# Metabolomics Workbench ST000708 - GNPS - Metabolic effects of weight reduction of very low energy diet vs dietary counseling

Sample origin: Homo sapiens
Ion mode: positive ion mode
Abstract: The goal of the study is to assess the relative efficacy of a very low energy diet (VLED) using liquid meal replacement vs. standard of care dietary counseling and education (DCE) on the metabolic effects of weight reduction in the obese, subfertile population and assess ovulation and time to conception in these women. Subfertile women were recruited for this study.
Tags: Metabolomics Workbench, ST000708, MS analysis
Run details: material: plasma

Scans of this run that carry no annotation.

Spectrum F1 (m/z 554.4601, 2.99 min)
m/z	Height
207.034	4
223.066	12
266.997	8
281.052	10
327.203	6
355.068	31
371.101	43
537.151	4
537.433	35
554.463	100

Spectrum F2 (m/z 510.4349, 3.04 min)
m/z	Height
89.060	5
133.085	7
177.110	4
184.073	4
283.172	6
493.406	75
508.815	3
510.435	100

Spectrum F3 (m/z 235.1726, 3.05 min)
m/z	Height
57.073	5
58.065	2
86.099	18
123.041	1
131.965	1
174.094	2
179.106	21
217.132	2
218.114	8
235.171	100

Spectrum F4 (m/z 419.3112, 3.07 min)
m/z	Height
71.088	14
127.145	8
149.023	61
149.046	8
220.138	6
293.177	7
309.203	7
358.978	5
402.340	5
419.308	100

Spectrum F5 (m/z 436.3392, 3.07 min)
m/z	Height
88.113	5
149.023	80
167.034	19
271.977	6
279.168	28
315.974	5
391.285	87
401.343	5
419.263	6
436.344	100

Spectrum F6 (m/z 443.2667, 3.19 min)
m/z	Height
309.209	53
323.224	100
383.247	33
443.266	54

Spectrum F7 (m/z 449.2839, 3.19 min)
m/z	Height
59.063	100
104.992	8
367.285	93
389.249	40
449.284	39

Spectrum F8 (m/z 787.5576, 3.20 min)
m/z	Height
309.210	21
383.244	11
401.257	7
443.267	85
635.489	8
653.497	9
667.509	4
727.540	46
787.557	100

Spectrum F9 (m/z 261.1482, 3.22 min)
m/z	Height
98.978	100
99.979	25
140.019	15
141.004	37
158.998	39
159.035	37
160.000	24
160.033	16
201.059	6
261.148	68

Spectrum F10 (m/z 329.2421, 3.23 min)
m/z	Height
80.975	2
98.985	29
174.992	16
176.993	7
250.997	8
252.999	18
287.168	2
294.206	2
329.241	100

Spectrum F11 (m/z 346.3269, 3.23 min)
m/z	Height
57.072	5
98.985	23
123.119	5
174.991	11
176.987	8
250.999	7
253.001	21
254.259	24
328.292	100
329.008	73

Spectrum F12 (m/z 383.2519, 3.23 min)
m/z	Height
323.225	100
383.253	21

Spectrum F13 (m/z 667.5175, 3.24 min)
m/z	Height
309.208	19
323.226	27
383.244	5
607.498	29
667.521	100

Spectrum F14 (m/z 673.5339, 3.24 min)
m/z	Height
329.243	95
367.282	26
389.270	6
613.500	35
673.528	100

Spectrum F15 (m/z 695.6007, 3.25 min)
m/z	Height
351.307	100
580.545	8
695.604	22

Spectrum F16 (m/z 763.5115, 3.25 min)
m/z	Height
309.212	10
401.255	25
616.166	100
703.451	39
705.464	19
727.539	49

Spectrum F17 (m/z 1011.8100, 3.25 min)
m/z	Height
667.487	32
667.513	85
705.457	5
727.440	10
951.708	20
1011.809	100

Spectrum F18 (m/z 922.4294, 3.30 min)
m/z	Height
488.263	4
498.193	4
521.127	4
594.168	13
638.135	16
638.162	72
677.956	3
862.474	3
922.417	100

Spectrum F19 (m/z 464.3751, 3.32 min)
m/z	Height
74.098	71
147.062	7
223.071	10
341.017	18
343.015	15
363.206	5
429.080	23
431.084	20
447.124	23
464.374	100

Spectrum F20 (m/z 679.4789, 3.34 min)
m/z	Height
100.114	11
184.072	9
618.174	12
618.218	1
619.181	31
619.225	3
679.473	100

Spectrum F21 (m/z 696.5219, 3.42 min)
m/z	Height
171.137	12
199.169	1
227.199	16
413.263	7
581.265	1
581.541	2
636.155	2
679.403	3
679.448	1
696.522	100

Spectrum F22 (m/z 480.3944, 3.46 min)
m/z	Height
88.114	75
89.116	31
90.119	8
408.323	5
420.208	7
439.160	4
445.359	12
462.296	5
463.389	5
480.394	100

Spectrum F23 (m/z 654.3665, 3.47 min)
m/z	Height
353.187	5
581.260	11
637.339	100
654.367	14

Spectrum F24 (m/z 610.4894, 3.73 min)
m/z	Height
311.294	100
355.071	6
593.453	23
610.486	97

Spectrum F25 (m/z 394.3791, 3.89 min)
m/z	Height
59.064	23
149.024	68
150.025	81
151.027	100
152.033	44
168.038	21
169.039	22
311.144	15
377.317	37
394.379	17

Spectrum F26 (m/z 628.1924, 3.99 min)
m/z	Height
223.063	25
266.999	25
281.051	22
341.019	20
355.070	92
371.101	100
429.090	16
445.120	30
593.157	9
628.195	70

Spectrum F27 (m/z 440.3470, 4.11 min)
m/z	Height
71.087	7
89.058	11
107.070	10
259.939	17
303.290	100
391.307	14
405.334	10
405.363	14
423.348	90
440.342	79

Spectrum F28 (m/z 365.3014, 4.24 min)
m/z	Height
84.081	2
156.967	2
217.029	3
222.125	3
244.902	1
244.920	1
264.133	2
282.138	4
323.205	2
365.304	100

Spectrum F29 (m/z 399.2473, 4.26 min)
m/z	Height
129.055	5
199.072	18
214.951	5
256.960	35
299.162	28
338.966	98
338.995	7
381.300	6
382.216	5
399.246	100

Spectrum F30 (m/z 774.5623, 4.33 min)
m/z	Height
184.073	18
756.548	56
774.560	100

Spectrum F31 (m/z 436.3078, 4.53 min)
m/z	Height
98.975	3
149.023	8
374.282	5
376.289	62
391.282	11
394.301	3
436.310	100

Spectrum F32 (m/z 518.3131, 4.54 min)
m/z	Height
180.981	12
360.323	61
458.297	17
474.217	3
516.668	5
518.311	100

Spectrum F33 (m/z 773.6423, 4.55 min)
m/z	Height
184.074	25
376.289	17
436.310	100
773.638	56

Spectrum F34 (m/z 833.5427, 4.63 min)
m/z	Height
217.156	16
219.174	14
346.178	9
562.324	14
648.325	12
704.388	9
742.440	25
798.491	10
798.519	13
833.542	100

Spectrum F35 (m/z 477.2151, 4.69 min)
m/z	Height
215.143	10
223.051	15
271.205	19
279.115	26
305.031	13
335.174	53
361.096	35
417.159	100
477.215	7

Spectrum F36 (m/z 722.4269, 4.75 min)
m/z	Height
102.128	21
509.183	4
565.245	3
621.309	47
722.426	100

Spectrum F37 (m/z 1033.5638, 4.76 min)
m/z	Height
413.266	45
643.291	85
1033.568	100

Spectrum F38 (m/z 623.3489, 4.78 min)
m/z	Height
223.052	14
224.055	13
280.118	14
336.181	12
454.124	16
455.129	20
510.189	48
511.191	100
566.250	17
567.253	79

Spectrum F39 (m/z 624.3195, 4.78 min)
m/z	Height
338.190	3
435.161	3
455.131	4
456.142	3
510.189	3
511.189	13
512.194	18
567.244	4
568.255	14
624.316	100

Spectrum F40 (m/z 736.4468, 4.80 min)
m/z	Height
116.106	10
116.145	63
547.471	100
618.173	24
701.574	8

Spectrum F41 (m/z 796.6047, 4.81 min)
m/z	Height
199.164	4
227.200	12
255.228	2
283.264	3
613.471	2
613.486	3
655.479	1
737.475	3
761.556	1
796.614	100

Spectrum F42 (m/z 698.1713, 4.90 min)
m/z	Height
521.143	18
594.164	26
638.157	100
656.171	7
698.180	47

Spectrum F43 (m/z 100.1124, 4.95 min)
m/z	Height
53.042	5
55.057	100
58.067	6
83.087	89
100.114	87

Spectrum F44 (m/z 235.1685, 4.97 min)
m/z	Height
57.072	5
86.098	13
114.921	1
152.120	1
156.073	1
175.015	2
179.106	18
218.111	2
219.138	1
235.170	100

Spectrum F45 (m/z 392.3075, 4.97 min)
m/z	Height
149.023	100
150.026	51
167.034	11
168.037	6
280.163	7

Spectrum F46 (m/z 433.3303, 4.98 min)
m/z	Height
57.073	8
71.087	9
85.107	4
98.980	3
141.166	8
149.023	29
151.070	4
345.055	4
345.078	7
433.327	100

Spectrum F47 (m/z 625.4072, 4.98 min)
m/z	Height
105.070	18
119.051	1
184.205	1
295.103	2
565.358	7
625.406	100

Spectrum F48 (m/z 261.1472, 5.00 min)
m/z	Height
98.978	100
99.979	27
140.003	24
141.004	41
141.019	8
141.038	40
159.029	26
159.038	19
178.059	9
201.004	24

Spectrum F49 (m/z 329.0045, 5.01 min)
m/z	Height
98.984	86
174.992	15
174.999	4
176.986	12
250.995	29
252.999	35
329.001	100

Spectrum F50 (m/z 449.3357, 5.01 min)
m/z	Height
59.063	74
350.342	9
449.335	100

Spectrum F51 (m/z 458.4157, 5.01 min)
m/z	Height
156.140	17
173.035	6
174.148	93
325.309	100
398.293	19
440.422	7

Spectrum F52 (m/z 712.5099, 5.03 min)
m/z	Height
88.113	10
184.077	3
597.485	24
652.138	4
695.480	2
712.514	100

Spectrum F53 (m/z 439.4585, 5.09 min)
m/z	Height
88.114	100
352.357	8

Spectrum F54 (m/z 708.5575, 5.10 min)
m/z	Height
88.114	25
171.136	6
199.170	4
227.188	1
227.201	9
255.237	3
283.262	10
593.506	1
706.169	2
708.565	100

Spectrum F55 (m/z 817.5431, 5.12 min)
m/z	Height
179.106	5
219.173	19
364.189	5
470.229	7
526.290	8
632.326	9
688.399	39
744.464	18
800.527	11
817.550	100

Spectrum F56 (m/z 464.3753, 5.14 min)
m/z	Height
74.098	39
88.113	10
341.024	7
343.021	23
429.360	8
431.084	13
447.108	17
447.131	12
447.353	12
464.377	100

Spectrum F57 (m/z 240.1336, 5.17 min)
m/z	Height
84.082	2
85.041	30
127.086	56
139.014	4
156.077	3
181.094	4
198.088	9
198.119	5
223.108	3
240.133	100

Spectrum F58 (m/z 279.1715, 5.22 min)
m/z	Height
98.976	100
149.023	51
158.996	49
159.032	54
201.046	29
205.086	5
219.053	20
219.090	15

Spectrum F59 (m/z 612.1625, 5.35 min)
m/z	Height
207.035	12
223.064	29
267.001	7
281.051	100
297.081	46
299.060	10
355.070	92
373.077	6
595.135	16
612.161	64

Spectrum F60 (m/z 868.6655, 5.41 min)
m/z	Height
199.170	2
227.202	8
255.232	2
283.259	3
627.533	2
627.561	4
780.397	8
781.523	4
837.468	2
868.675	100
